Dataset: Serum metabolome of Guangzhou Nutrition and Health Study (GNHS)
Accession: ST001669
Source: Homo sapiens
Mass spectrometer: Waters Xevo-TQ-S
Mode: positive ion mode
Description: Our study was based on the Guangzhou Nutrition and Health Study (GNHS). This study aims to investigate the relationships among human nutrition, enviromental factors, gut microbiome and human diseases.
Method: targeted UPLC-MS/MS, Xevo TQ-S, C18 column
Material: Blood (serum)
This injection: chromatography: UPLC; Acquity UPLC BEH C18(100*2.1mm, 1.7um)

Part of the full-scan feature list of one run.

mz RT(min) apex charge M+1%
259.000 5.03 1.5e4 - -
546.200 5.10 1.8e5 - -
265.000 5.16 3.4e4 - -
381.200 5.18 1.3e6 - -
222.000 5.18 6.7e4 - -
259.000 5.18 9.4e3 - -
260.000 5.19 7.3e4 - -
254.000 5.22 3.8e4 - -
228.000 5.27 1.1e4 - -
384.200 5.28 1.2e7 - -
560.200 5.28 6.6e4 - -
546.200 5.29 1.3e4 - -
381.200 5.30 1.1e5 - -
494.000 5.30 2.3e3 - -
259.000 5.30 4.9e3 - -
131.900 5.31 1.1e4 - -
254.000 5.31 2.1e6 - -
222.000 5.31 4.0e4 - -
265.000 5.34 1.0e4 - -
259.000 5.36 8.7e3 - -
381.200 5.39 3.3e3 - -
343.100 5.40 1.4e4 - -
131.900 5.40 6.1e3 - -
228.000 5.41 5.4e3 - -
546.200 5.44 8.2e3 - -
260.000 5.44 6.0e4 - -
222.000 5.45 1.8e4 - -
131.900 5.48 1.6e4 - -
228.000 5.48 7.2e3 - -
259.000 5.49 1.8e4 - -
265.000 5.49 2.9e3 - -
560.200 5.49 2.6e4 - -
384.200 5.54 5.8e4 - -
254.000 5.57 2.9e4 - -
381.200 5.58 3.9e3 - -
228.000 5.58 1.5e4 - -
260.000 5.59 3.7e5 - -
446.200 5.61 5.5e4 - -
259.000 5.63 3.9e5 - -
131.900 5.65 7.3e3 - -
